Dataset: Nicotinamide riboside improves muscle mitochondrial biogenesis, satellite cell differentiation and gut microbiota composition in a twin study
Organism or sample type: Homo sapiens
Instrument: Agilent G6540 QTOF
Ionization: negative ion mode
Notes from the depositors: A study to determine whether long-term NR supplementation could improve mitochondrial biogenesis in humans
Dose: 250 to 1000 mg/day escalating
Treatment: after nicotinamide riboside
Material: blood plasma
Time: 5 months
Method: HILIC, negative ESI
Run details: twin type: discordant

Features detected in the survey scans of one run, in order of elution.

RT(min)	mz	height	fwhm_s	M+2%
5.68	484.994	9.3e2	6	-
5.68	341.002	8.9e2	6	-
5.68	416.998	8.8e2	13	-
5.68	450.999	8.7e2	13	-
5.69	438.996	8.7e2	11	-
5.70	624.999	1.0e3	4	-
5.70	523.000	8.6e2	19	-
5.70	550.989	8.4e2	10	-
5.71	366.998	8.7e2	7	-
5.72	512.997	9.1e2	11	-
5.72	533.002	8.7e2	4	-
5.72	562.999	8.5e2	14	-
5.72	813.006	8.4e2	41	-
5.72	342.987	8.4e2	21	-
5.73	408.990	1.2e3	5	-
5.73	487.001	9.4e2	11	-
5.73	315.043	9.1e2	7	-
5.73	318.996	9.1e2	7	-
5.74	480.996	1.1e3	12	-
5.74	344.987	9.9e2	8	-
5.74	390.997	9.8e2	29	-
5.74	468.993	9.6e2	5	-
5.74	384.993	8.9e2	24	-
5.74	418.989	8.4e2	5	-
5.75	368.996	9.5e2	7	-
5.75	432.995	8.7e2	9	-
5.75	686.999	8.7e2	79	-
5.76	292.987	9.9e2	7	-
5.76	574.999	8.7e2	23	-
5.77	382.998	9.6e2	9	-
5.77	192.990	9.1e2	17	-
5.78	540.993	8.8e2	26	-
5.78	398.993	8.8e2	3	-
5.79	422.999	1.1e3	15	-
5.79	400.993	1.1e3	44	-
5.79	306.998	1.1e3	5	-
5.79	450.992	1.1e3	10	-
5.79	408.994	1.1e3	45	-
5.79	502.996	1.0e3	67	-
5.79	484.999	1.0e3	13	-
5.79	372.999	1.0e3	13	-
5.79	250.993	9.1e2	10	-
5.79	467.001	8.8e2	7	-
5.79	302.987	8.5e2	13	-
5.79	426.992	8.5e2	12	-
5.79	259.001	8.4e2	20	-
5.79	634.996	8.4e2	12	-
5.79	679.000	8.3e2	16	-
5.79	604.996	8.3e2	18	-
5.79	272.993	8.3e2	7	-
5.79	444.988	8.2e2	6	-
5.79	366.996	8.1e2	17	-
5.80	374.990	1.2e3	30	-
5.80	482.997	1.1e3	10	-
5.80	284.998	9.8e2	12	-
5.80	504.999	9.7e2	12	-
5.80	314.989	9.3e2	4	-
5.80	498.997	9.0e2	31	-
5.80	663.001	8.8e2	18	-
5.80	659.006	8.7e2	21	-
5.80	544.990	8.5e2	9	-
5.80	484.989	8.4e2	6	-
5.80	288.994	8.3e2	27	-
5.80	611.008	8.2e2	10	-
5.80	716.998	8.1e2	24	-
5.82	286.994	1.1e3	5	-
5.82	793.002	9.3e2	24	-
5.82	535.001	9.1e2	26	-
5.82	669.001	8.5e2	12	-
5.82	546.998	8.5e2	21	-
5.82	675.008	8.3e2	22	-
5.83	391.002	1.0e3	13	-
5.83	518.998	9.9e2	20	-
5.83	522.999	9.4e2	28	-
5.83	680.998	8.7e2	17	-
5.83	354.994	8.7e2	9	-
5.83	841.002	8.1e2	6	-
5.84	490.996	1.2e3	12	-
5.84	418.994	1.1e3	4	-
5.84	497.000	9.2e2	21	-
5.84	416.998	8.9e2	9	-
5.85	336.994	9.9e2	5	-
5.85	438.997	9.1e2	21	-
5.86	464.998	1.2e3	13	-
5.86	414.995	9.6e2	6	-
5.87	500.996	1.1e3	41	-
5.88	354.988	8.7e2	4	-
5.88	560.996	8.4e2	16	-
5.89	613.005	8.7e2	6	-
5.89	562.993	8.4e2	6	-
5.90	647.001	1.0e3	33	-
5.90	405.000	8.7e2	13	-
5.90	370.995	8.6e2	17	-
5.90	737.005	8.2e2	27	-
5.90	320.995	8.2e2	9	-
5.91	388.995	9.2e2	21	-
5.91	396.993	9.1e2	25	-
5.92	567.002	9.1e2	18	-
5.92	338.995	8.9e2	8	-
5.93	318.986	1.0e3	9	-
